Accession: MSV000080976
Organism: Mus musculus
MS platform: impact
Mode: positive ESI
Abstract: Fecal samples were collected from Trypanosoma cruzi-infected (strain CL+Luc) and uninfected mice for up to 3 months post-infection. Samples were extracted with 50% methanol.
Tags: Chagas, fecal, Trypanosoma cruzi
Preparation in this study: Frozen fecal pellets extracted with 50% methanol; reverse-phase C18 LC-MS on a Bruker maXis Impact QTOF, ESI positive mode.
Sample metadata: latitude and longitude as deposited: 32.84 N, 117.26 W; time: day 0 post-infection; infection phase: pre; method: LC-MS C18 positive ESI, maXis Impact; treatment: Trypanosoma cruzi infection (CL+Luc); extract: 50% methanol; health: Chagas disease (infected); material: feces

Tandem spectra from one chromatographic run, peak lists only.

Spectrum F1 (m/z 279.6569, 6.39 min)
79.0612 / 13; 81.0768 / 19; 86.1023 / 23; 91.0605 / 17; 93.0759 / 25; 95.0911 / 11; 98.9890 / 8; 104.1113 / 24; 105.0476 / 9; 105.0743 / 13; 107.0904 / 17; 109.1059 / 10; 118.9270 / 8; 119.0899 / 12; 121.1053 / 23; 125.0040 / 65; 128.9901 / 10; 133.1055 / 12; 135.1212 / 26; 136.9353 / 9; 139.0346 / 7; 149.0164 / 13; 154.9447 / 20; 162.9503 / 10; 166.0663 / 10; 172.9556 / 17; 173.1394 / 7; 180.9618 / 15; 181.0319 / 15; 184.0770 / 100; 190.9651 / 16; 198.9705 / 21; 216.9818 / 17; 240.1022 / 26; 257.1096 / 10; 258.0478 / 8

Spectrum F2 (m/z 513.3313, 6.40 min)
118.0914 / 2; 121.1074 / 3; 126.0252 / 3; 131.0709 / 3; 151.0804 / 8; 165.0981 / 4; 172.0852 / 3; 184.0773 / 9; 201.0981 / 2; 245.2259 / 3; 327.1918 / 4; 337.2078 / 2; 345.2423 / 3; 371.1830 / 3; 411.2511 / 11; 412.2517 / 4; 413.2329 / 30; 414.2328 / 12; 415.2464 / 3; 457.2267 / 3; 477.3033 / 2; 493.2933 / 63; 494.2991 / 13; 495.3076 / 12; 496.3051 / 2; 510.2604 / 2; 511.2040 / 3; 511.3069 / 100

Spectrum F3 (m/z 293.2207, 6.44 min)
81.0768 / 10; 91.0608 / 9; 93.0749 / 7; 95.0546 / 26; 95.0911 / 12; 107.0892 / 8; 119.0909 / 6; 121.0710 / 9; 131.0889 / 6; 133.1042 / 5; 135.1221 / 5; 137.1005 / 5; 151.1160 / 100; 152.1188 / 12; 159.1206 / 5; 161.1003 / 11; 163.1140 / 5; 165.1292 / 5; 175.1126 / 6; 177.1300 / 5; 223.1365 / 7

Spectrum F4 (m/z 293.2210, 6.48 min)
81.0771 / 18; 95.0544 / 15; 99.0866 / 23; 109.1062 / 19; 119.0897 / 18; 121.1028 / 15; 151.1162 / 100; 152.1180 / 16; 164.1241 / 25; 165.1357 / 29; 177.1310 / 28

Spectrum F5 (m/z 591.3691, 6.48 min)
86.1019 / 3; 104.1111 / 3; 116.0750 / 5; 130.0693 / 2; 131.0766 / 1; 184.0773 / 4; 188.1470 / 33; 189.1501 / 5; 222.1312 / 57; 223.1345 / 12; 224.1383 / 2; 229.1575 / 7; 250.1237 / 2; 335.2143 / 100; 336.2183 / 32; 337.2202 / 3; 343.1674 / 2; 363.2101 / 47; 364.2123 / 10; 365.2137 / 2; 476.2938 / 9; 477.2958 / 3; 520.3443 / 2; 589.3346 / 2; 589.8300 / 6

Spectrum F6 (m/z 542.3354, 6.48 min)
86.1021 / 5; 95.0914 / 1; 104.1120 / 37; 105.1146 / 2; 146.9859 / 18; 164.9957 / 2; 184.0773 / 8; 240.1041 / 2; 337.2092 / 3; 337.2759 / 14; 338.2805 / 3; 339.2778 / 1; 439.2241 / 2; 473.1992 / 4; 474.2049 / 1; 483.2498 / 100; 484.2531 / 27; 485.2580 / 4; 502.2595 / 1; 502.3312 / 6; 503.3373 / 2; 509.7825 / 2; 510.2814 / 1; 539.3140 / 3; 539.8192 / 2; 540.3210 / 2

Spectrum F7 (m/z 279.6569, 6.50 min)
79.0603 / 4; 81.0751 / 9; 86.1018 / 20; 95.0912 / 7; 98.9868 / 4; 104.1119 / 48; 109.1050 / 4; 112.9964 / 22; 118.9251 / 7; 121.1081 / 4; 125.0037 / 27; 131.0055 / 23; 136.9353 / 25; 139.0375 / 10; 148.0415 / 4; 149.0163 / 17; 154.9452 / 17; 162.9511 / 10; 163.0223 / 7; 166.0662 / 5; 167.0269 / 5; 172.9557 / 16; 180.9611 / 26; 181.0288 / 4; 184.0774 / 100; 185.0801 / 8; 190.9663 / 17; 192.9625 / 6; 198.9713 / 38; 199.9777 / 4; 210.9711 / 10; 216.9823 / 29; 217.9884 / 4; 228.9819 / 16; 244.0281 / 4; 258.0453 / 6

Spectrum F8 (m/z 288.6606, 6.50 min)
86.1020 / 9; 93.0749 / 8; 95.0918 / 7; 102.0950 / 12; 104.1119 / 23; 109.1064 / 8; 116.9892 / 7; 125.0042 / 40; 131.0042 / 14; 133.1084 / 8; 140.9887 / 17; 143.0056 / 12; 153.0009 / 7; 153.0260 / 7; 155.0037 / 11; 157.0207 / 9; 163.0203 / 9; 181.0327 / 11; 184.0774 / 100; 199.9419 / 10; 214.9446 / 27; 216.9469 / 7; 224.0019 / 13; 233.0859 / 11; 237.9954 / 8; 240.1031 / 12; 252.9601 / 7; 256.0085 / 27; 256.0976 / 8; 258.0063 / 9; 259.0147 / 10; 270.9698 / 7; 272.9729 / 8; 274.0200 / 10; 276.0184 / 8; 282.0241 / 7

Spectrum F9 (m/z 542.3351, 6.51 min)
71.0810 / 1; 86.1018 / 5; 95.0900 / 1; 104.1120 / 39; 105.1145 / 3; 125.0047 / 1; 146.9862 / 18; 147.1201 / 1; 166.0916 / 1; 176.9961 / 3; 184.0774 / 14; 185.0787 / 1; 216.9824 / 1; 240.1027 / 1; 337.2085 / 3; 337.2768 / 13; 338.2802 / 3; 439.2197 / 2; 473.1979 / 4; 483.2493 / 100; 484.1610 / 1; 484.2520 / 29; 485.2560 / 4; 502.2626 / 1; 502.3334 / 5; 503.3328 / 2; 509.7817 / 2; 539.3163 / 3; 539.8192 / 3; 540.3235 / 3

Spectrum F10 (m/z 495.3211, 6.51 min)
81.0762 / 5; 104.1107 / 8; 105.0741 / 4; 135.1212 / 5; 149.1407 / 4; 163.1497 / 6; 164.1086 / 4; 165.0951 / 13; 177.0945 / 4; 179.0750 / 11; 182.1200 / 6; 184.0769 / 26; 188.1482 / 19; 191.1094 / 8; 205.1268 / 7; 222.1307 / 29; 223.1357 / 5; 243.1000 / 5; 284.2375 / 4; 326.1886 / 7; 327.1954 / 55; 328.1993 / 10; 333.2445 / 4; 335.2123 / 13; 341.1787 / 5; 342.1815 / 9; 355.1907 / 26; 356.1934 / 7; 411.1951 / 8; 411.2539 / 100; 412.2557 / 35; 477.2990 / 17; 478.3045 / 8; 493.2983 / 6

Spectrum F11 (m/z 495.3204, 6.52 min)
81.0762 / 8; 95.0910 / 7; 104.1123 / 6; 107.0890 / 6; 130.0686 / 8; 131.0753 / 6; 149.1365 / 5; 157.1065 / 5; 165.0968 / 16; 166.1003 / 7; 179.0763 / 4; 184.0789 / 19; 188.1478 / 37; 191.1069 / 5; 203.1095 / 5; 205.1022 / 5; 205.1235 / 5; 222.1306 / 100; 223.1365 / 13; 258.1190 / 8; 327.1949 / 40; 328.1989 / 12; 333.2411 / 6; 335.2143 / 37; 336.2209 / 5; 341.1710 / 5; 342.1830 / 13; 355.1903 / 17; 395.2207 / 6; 411.2518 / 65; 412.2521 / 22; 476.2490 / 5; 477.3018 / 14; 478.3025 / 7; 493.2637 / 6; 493.3088 / 8

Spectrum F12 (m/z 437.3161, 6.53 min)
91.0592 / 10; 93.0729 / 13; 95.0911 / 10; 105.0744 / 11; 107.0896 / 19; 109.1049 / 12; 119.0905 / 29; 121.1047 / 26; 131.0892 / 9; 133.1066 / 12; 135.0860 / 8; 135.1228 / 11; 137.1006 / 8; 145.1038 / 13; 147.1209 / 46; 148.1236 / 11; 149.1018 / 9; 149.1364 / 26; 151.0801 / 10; 157.1061 / 10; 159.1204 / 23; 161.1369 / 13; 165.0947 / 100; 166.0981 / 8; 175.1169 / 9; 184.0768 / 12; 189.0959 / 11; 189.1285 / 13; 191.1085 / 10; 201.1689 / 26; 203.1111 / 17; 205.1257 / 30; 215.1123 / 8; 217.1240 / 30; 231.1399 / 32; 259.1369 / 12

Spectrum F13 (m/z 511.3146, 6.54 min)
81.0729 / 16; 104.1136 / 28; 133.0700 / 17; 147.1214 / 13; 165.0943 / 21; 184.0772 / 89; 329.1704 / 15; 337.2760 / 43; 369.2091 / 60; 371.1891 / 30; 395.2580 / 23; 493.2953 / 100; 494.2968 / 34; 495.2950 / 16; 508.3156 / 15; 509.2884 / 84; 509.3352 / 43

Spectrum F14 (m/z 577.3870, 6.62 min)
97.0702 / 11; 109.0695 / 27; 109.1075 / 7; 123.0852 / 9; 133.1046 / 5; 135.1221 / 6; 141.0226 / 55; 145.1068 / 6; 147.1210 / 7; 149.1006 / 6; 159.0316 / 9; 159.1217 / 6; 161.1362 / 9; 163.1151 / 5; 173.1036 / 5; 184.0773 / 10; 195.0063 / 9; 203.1464 / 9; 213.1672 / 5; 229.1613 / 12; 231.1779 / 6; 253.1954 / 5; 257.1933 / 33; 258.1974 / 7; 271.2082 / 19; 327.2762 / 6; 365.3215 / 19; 366.3245 / 7; 383.3342 / 100; 384.3372 / 47; 385.3389 / 7; 401.3437 / 34; 402.3438 / 11; 574.4129 / 5; 575.3514 / 10; 575.4309 / 5

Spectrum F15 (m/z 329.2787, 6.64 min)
67.0605 / 23; 69.0760 / 12; 79.0600 / 18; 81.0756 / 63; 91.0582 / 16; 93.0749 / 30; 95.0903 / 100; 97.0698 / 15; 97.1069 / 16; 105.0742 / 16; 107.0909 / 32; 109.1059 / 94; 111.0867 / 10; 117.0739 / 12; 119.0902 / 23; 121.1060 / 50; 123.1203 / 31; 125.0992 / 10; 131.0898 / 19; 133.1062 / 30; 135.1211 / 50; 137.0999 / 9; 137.1362 / 14; 139.1164 / 16; 145.1064 / 24; 147.1209 / 24; 149.1379 / 25; 155.1111 / 24; 159.1210 / 14; 161.1369 / 21; 163.1512 / 12; 173.1231 / 18; 175.1514 / 10; 243.2155 / 9; 261.2244 / 36; 279.2345 / 31

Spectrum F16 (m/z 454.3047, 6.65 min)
98.9903 / 7; 107.0907 / 11; 109.1061 / 16; 119.0914 / 9; 121.1042 / 9; 125.1001 / 16; 131.0873 / 8; 133.1057 / 12; 135.1206 / 20; 143.0903 / 8; 143.1099 / 25; 145.1055 / 13; 147.1209 / 18; 149.1372 / 12; 155.0127 / 20; 159.1215 / 9; 161.1357 / 13; 165.0930 / 13; 171.1204 / 12; 173.1375 / 12; 175.1522 / 7; 177.1687 / 8; 185.1373 / 29; 187.1508 / 17; 191.1470 / 18; 197.1360 / 12; 199.1516 / 12; 201.1680 / 15; 211.1504 / 7; 213.1677 / 11; 239.1827 / 7; 253.1989 / 7; 282.2824 / 8; 313.2766 / 100; 314.2820 / 24; 437.3428 / 35

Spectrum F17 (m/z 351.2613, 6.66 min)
93.0770 / 2; 95.0553 / 2; 105.0499 / 2; 111.0482 / 2; 121.0310 / 3; 123.0487 / 100; 124.0504 / 6; 137.0658 / 7; 149.0629 / 5; 163.0777 / 2; 166.0601 / 2; 197.0485 / 3; 214.0750 / 2; 274.0957 / 2; 305.2504 / 6; 333.1992 / 2; 333.2442 / 11; 349.2368 / 9

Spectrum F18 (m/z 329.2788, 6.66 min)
67.0597 / 16; 79.0595 / 17; 81.0755 / 77; 83.0915 / 12; 91.0589 / 19; 93.0754 / 31; 95.0908 / 100; 96.0937 / 9; 97.0700 / 12; 97.1056 / 16; 105.0738 / 13; 107.0911 / 45; 109.1062 / 79; 111.0854 / 9; 117.0752 / 7; 119.0897 / 28; 121.1058 / 59; 123.1210 / 23; 131.0897 / 13; 133.1061 / 24; 135.1205 / 32; 137.1385 / 12; 139.1170 / 12; 145.1052 / 19; 147.1214 / 21; 149.1364 / 15; 153.1321 / 8; 155.1108 / 26; 159.1209 / 14; 161.1366 / 27; 163.1180 / 7; 163.1536 / 11; 173.1235 / 16; 187.1498 / 10; 261.2259 / 26; 279.2351 / 22

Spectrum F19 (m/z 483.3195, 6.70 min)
104.1102 / 2; 121.1046 / 2; 125.1007 / 2; 157.1065 / 2; 177.0600 / 1; 205.1262 / 2; 308.2977 / 100; 309.3003 / 36; 310.3038 / 4; 313.2789 / 8; 333.2440 / 4; 339.2881 / 2; 480.2828 / 3; 481.2892 / 6

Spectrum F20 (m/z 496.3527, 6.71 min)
86.1017 / 6; 104.1119 / 23; 105.1150 / 1; 125.0043 / 7; 184.0771 / 100; 185.0804 / 6; 258.1133 / 3; 313.2767 / 4; 314.2802 / 1; 478.3311 / 4; 479.3331 / 1

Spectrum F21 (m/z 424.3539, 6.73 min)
85.0339 / 98; 95.0884 / 12; 105.0761 / 8; 107.0906 / 8; 109.1042 / 17; 115.0401 / 7; 123.1228 / 14; 131.0889 / 8; 144.1055 / 20; 145.1045 / 9; 147.1208 / 19; 149.1015 / 24; 151.0797 / 40; 153.0949 / 7; 153.1323 / 13; 157.0510 / 8; 165.0942 / 23; 184.0790 / 8; 191.1093 / 27; 199.1530 / 7; 215.1833 / 8; 243.2155 / 8; 317.1806 / 22; 335.1903 / 100; 336.1959 / 26; 353.2017 / 71; 354.2057 / 20; 355.2653 / 14

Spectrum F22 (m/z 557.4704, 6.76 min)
95.0905 / 80; 105.0760 / 38; 107.0905 / 55; 119.0909 / 56; 121.1058 / 33; 123.1212 / 58; 137.1386 / 35; 145.1040 / 48; 147.1198 / 47; 161.1373 / 76; 173.1348 / 54; 175.1519 / 51; 185.1405 / 34; 187.1504 / 47; 189.1687 / 74; 231.2114 / 51; 245.2312 / 43; 253.2010 / 35; 265.2242 / 39; 277.2180 / 30; 279.2335 / 47; 293.2476 / 37; 303.2308 / 47; 317.2533 / 32; 325.2553 / 36; 331.2652 / 50; 373.3116 / 37; 387.3235 / 44; 401.3427 / 37; 423.3243 / 36; 447.3521 / 31; 521.4337 / 100; 539.4506 / 74; 555.2352 / 34; 555.2896 / 56; 555.3480 / 63

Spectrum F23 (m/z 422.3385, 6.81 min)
107.0894 / 5; 119.0894 / 6; 133.1039 / 7; 145.1050 / 39; 146.1100 / 5; 147.1205 / 9; 149.1370 / 16; 159.1204 / 12; 161.1374 / 6; 165.0937 / 9; 173.1365 / 5; 185.1340 / 5; 199.1520 / 11; 201.1650 / 15; 213.1677 / 20; 215.1818 / 21; 227.1436 / 5; 227.1810 / 7; 245.1559 / 7; 259.1712 / 6; 309.2599 / 100; 310.2636 / 29; 319.2446 / 11; 335.1938 / 7; 337.2106 / 6; 337.2525 / 37; 338.2579 / 9; 353.2050 / 5; 355.2656 / 63; 356.2686 / 16; 369.2803 / 24; 370.2848 / 10; 373.2770 / 27; 374.2769 / 6; 387.2935 / 7; 405.2990 / 8

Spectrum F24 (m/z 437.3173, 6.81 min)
81.0748 / 6; 93.0747 / 6; 95.0915 / 6; 98.9879 / 4; 109.1067 / 5; 121.1054 / 8; 129.0746 / 5; 133.1054 / 11; 135.1230 / 8; 137.1033 / 5; 140.0710 / 8; 145.1048 / 6; 151.1173 / 6; 155.0168 / 6; 157.1056 / 6; 159.1192 / 6; 165.0954 / 35; 166.0990 / 6; 173.0981 / 5; 173.1335 / 5; 177.0105 / 4; 189.0101 / 10; 191.1065 / 8; 203.1093 / 6; 205.1270 / 6; 215.1445 / 7; 266.2863 / 100; 267.2884 / 15; 284.2979 / 17; 335.1715 / 5; 337.2067 / 5; 346.1632 / 5; 353.1806 / 8; 355.2253 / 5; 364.2689 / 6; 435.2666 / 5

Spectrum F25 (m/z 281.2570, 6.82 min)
67.0595 / 13; 69.0759 / 19; 79.0601 / 21; 81.0757 / 59; 83.0549 / 6; 83.0914 / 41; 85.0711 / 6; 91.0597 / 25; 93.0752 / 37; 95.0908 / 100; 96.0935 / 6; 97.0702 / 10; 97.1057 / 32; 105.0751 / 26; 107.0903 / 37; 109.1058 / 53; 111.0853 / 9; 111.1209 / 11; 119.0899 / 30; 121.1056 / 37; 123.0848 / 7; 123.1217 / 19; 125.1010 / 10; 133.1057 / 33; 134.1082 / 7; 135.1207 / 33; 137.1002 / 8; 137.1368 / 9; 147.1210 / 33; 149.1367 / 21; 151.1164 / 7; 161.1367 / 22; 163.1517 / 12; 175.1512 / 10; 245.2298 / 12; 263.2393 / 7

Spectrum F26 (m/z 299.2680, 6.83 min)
67.0606 / 14; 69.0758 / 24; 79.0597 / 17; 81.0755 / 65; 83.0910 / 46; 91.0594 / 16; 93.0750 / 38; 95.0906 / 100; 96.0938 / 7; 97.0707 / 15; 97.1060 / 40; 105.0746 / 26; 107.0902 / 48; 109.1060 / 72; 111.0844 / 13; 111.1214 / 10; 119.0900 / 42; 121.1057 / 55; 123.0851 / 8; 123.1213 / 27; 125.1006 / 10; 133.1054 / 47; 135.1210 / 42; 137.1004 / 11; 137.1366 / 11; 139.1152 / 10; 147.1207 / 37; 149.1369 / 27; 151.1152 / 11; 161.1372 / 26; 163.1518 / 20; 165.1310 / 9; 175.1512 / 17; 189.1675 / 13; 245.2297 / 12; 263.2392 / 15

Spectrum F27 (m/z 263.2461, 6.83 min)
67.0611 / 11; 79.0609 / 40; 80.0651 / 6; 81.0755 / 55; 83.0920 / 9; 91.0598 / 22; 93.0751 / 32; 95.0544 / 11; 95.0902 / 100; 97.0687 / 11; 97.1070 / 5; 105.0751 / 41; 107.0902 / 31; 109.0675 / 7; 109.1050 / 51; 110.1098 / 9; 111.0848 / 6; 119.0891 / 28; 121.1054 / 47; 123.0849 / 9; 123.1205 / 20; 131.0913 / 6; 133.1059 / 35; 135.1205 / 28; 137.0988 / 7; 147.1201 / 31; 149.1396 / 14; 161.1349 / 25; 163.1537 / 12; 164.1586 / 6; 175.1507 / 13; 177.1703 / 9; 189.1664 / 7; 219.2145 / 8; 245.2295 / 32; 246.2305 / 6

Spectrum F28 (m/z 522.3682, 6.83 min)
86.1016 / 4; 104.1117 / 23; 105.1150 / 2; 125.0046 / 5; 131.0750 / 1; 184.0772 / 100; 185.0800 / 7; 258.1124 / 3; 339.2924 / 4; 504.3474 / 5; 505.3489 / 1

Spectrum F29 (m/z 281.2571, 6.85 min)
67.0611 / 20; 69.0753 / 26; 79.0598 / 23; 81.0755 / 73; 83.0911 / 43; 91.0590 / 28; 93.0753 / 42; 95.0905 / 100; 96.0948 / 8; 97.0700 / 16; 97.1062 / 44; 105.0746 / 33; 107.0901 / 39; 109.1055 / 63; 111.0852 / 13; 111.1217 / 10; 119.0904 / 40; 121.1064 / 33; 123.0857 / 9; 123.1208 / 24; 125.1011 / 7; 133.1053 / 44; 135.1210 / 34; 137.1008 / 13; 137.1379 / 7; 139.1164 / 8; 147.1211 / 33; 149.1367 / 22; 151.1154 / 10; 161.1364 / 27; 163.1522 / 15; 165.1313 / 7; 175.1516 / 13; 189.1672 / 8; 245.2289 / 13; 263.2394 / 12

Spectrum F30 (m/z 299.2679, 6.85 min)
67.0604 / 14; 69.0760 / 21; 79.0603 / 22; 81.0754 / 60; 83.0549 / 7; 83.0911 / 47; 91.0594 / 22; 93.0751 / 35; 95.0905 / 100; 96.0943 / 7; 97.0697 / 12; 97.1060 / 36; 105.0746 / 28; 107.0900 / 44; 109.1058 / 64; 111.0851 / 11; 111.1213 / 10; 119.0904 / 35; 121.1055 / 51; 123.1214 / 27; 125.1006 / 8; 133.1054 / 41; 135.1213 / 42; 137.1008 / 11; 137.1369 / 14; 139.1158 / 8; 147.1213 / 40; 149.1365 / 29; 151.1161 / 11; 161.1362 / 27; 163.1523 / 20; 165.1312 / 8; 175.1515 / 16; 189.1676 / 11; 245.2288 / 11; 263.2404 / 14

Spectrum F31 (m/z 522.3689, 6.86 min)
86.1020 / 5; 104.1118 / 23; 105.1148 / 1; 125.0038 / 6; 184.0770 / 100; 185.0802 / 7; 258.1140 / 3; 339.2919 / 4; 340.2953 / 1; 504.3459 / 4; 505.3480 / 1

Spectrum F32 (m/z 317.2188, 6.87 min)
93.0764 / 100; 109.1062 / 83; 119.0905 / 95; 121.1070 / 78

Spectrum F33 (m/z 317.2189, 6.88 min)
93.0751 / 90; 105.0743 / 99; 109.1067 / 100; 135.1223 / 69

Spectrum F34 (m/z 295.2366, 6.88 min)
67.0592 / 10; 79.0597 / 32; 81.0749 / 38; 83.0540 / 15; 83.0910 / 15; 91.0594 / 31; 93.0745 / 55; 95.0540 / 19; 95.0901 / 70; 97.0696 / 21; 97.1065 / 12; 99.0860 / 12; 105.0507 / 19; 105.0743 / 32; 107.0544 / 10; 107.0899 / 50; 109.0704 / 11; 109.1056 / 51; 119.0892 / 35; 121.1050 / 24; 133.1056 / 34; 135.1206 / 43; 137.1004 / 10; 139.1166 / 10; 147.1213 / 15; 149.0271 / 15; 149.1365 / 17; 151.1157 / 100; 153.1326 / 19; 161.1369 / 35; 163.1156 / 22; 165.1318 / 17; 167.1108 / 11; 179.1467 / 98; 180.1510 / 10; 277.2187 / 26

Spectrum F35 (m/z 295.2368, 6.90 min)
67.0599 / 14; 69.0764 / 14; 79.0606 / 45; 81.0388 / 10; 81.0755 / 42; 83.0550 / 16; 83.0907 / 10; 91.0591 / 49; 93.0751 / 62; 95.0535 / 18; 95.0901 / 56; 97.0695 / 16; 99.0863 / 14; 105.0490 / 11; 105.0743 / 33; 107.0905 / 48; 109.1050 / 35; 119.0902 / 38; 121.1056 / 29; 131.0879 / 15; 133.1061 / 26; 135.1212 / 38; 141.0958 / 10; 145.1047 / 14; 147.1208 / 12; 149.0256 / 15; 149.1365 / 13; 151.1163 / 100; 152.1198 / 9; 153.1329 / 27; 161.1364 / 27; 163.1145 / 32; 165.1325 / 13; 167.1092 / 17; 179.1464 / 63; 277.2204 / 24

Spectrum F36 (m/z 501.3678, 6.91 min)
103.0440 / 6; 284.1308 / 6; 313.2750 / 8; 337.2755 / 5; 341.7517 / 5; 353.2091 / 5; 443.2574 / 21; 498.3676 / 13; 499.3753 / 100

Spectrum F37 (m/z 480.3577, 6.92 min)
81.0737 / 4; 86.1024 / 19; 95.0903 / 19; 104.1118 / 58; 109.1048 / 11; 119.0900 / 4; 123.1206 / 9; 125.0041 / 27; 137.1381 / 10; 149.1001 / 10; 149.1381 / 4; 165.0950 / 100; 166.0671 / 5; 166.0982 / 12; 175.1122 / 5; 177.0955 / 15; 177.1297 / 4; 181.0304 / 26; 184.0769 / 94; 185.0808 / 7; 189.0941 / 7; 189.1315 / 6; 191.1113 / 10; 203.1126 / 11; 203.1474 / 10; 205.1263 / 30; 206.1282 / 5; 217.1257 / 10; 231.1416 / 18; 240.1039 / 21; 310.1448 / 8; 313.2741 / 11; 315.2309 / 5; 356.1525 / 9; 425.3435 / 32; 426.3489 / 7

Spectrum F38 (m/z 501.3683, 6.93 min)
86.1024 / 5; 151.0800 / 6; 161.1383 / 8; 321.1363 / 6; 350.7411 / 6; 419.2227 / 11; 443.2555 / 10; 477.2678 / 7; 498.3286 / 43; 499.3347 / 26; 499.3780 / 100

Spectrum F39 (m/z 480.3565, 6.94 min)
81.0746 / 6; 86.1019 / 8; 95.0921 / 10; 104.1119 / 45; 109.1060 / 11; 123.1190 / 8; 125.0041 / 26; 137.0987 / 6; 137.1365 / 10; 139.0804 / 5; 149.1006 / 7; 165.0954 / 100; 166.0663 / 5; 166.1002 / 13; 175.1156 / 5; 177.0963 / 6; 181.0299 / 31; 184.0763 / 58; 185.0797 / 7; 191.1095 / 11; 203.1096 / 20; 203.1476 / 5; 205.1241 / 19; 216.1157 / 5; 217.1275 / 7; 219.1418 / 8; 231.1415 / 13; 240.1025 / 14; 310.1490 / 6; 313.2784 / 6; 317.2483 / 7; 339.2959 / 5; 356.1512 / 8; 397.3123 / 5; 425.3455 / 15; 426.3486 / 6

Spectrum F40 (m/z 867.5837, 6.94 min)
131.0746 / 100; 132.0789 / 17; 421.2311 / 19; 795.5497 / 55; 796.5487 / 27; 865.5391 / 15
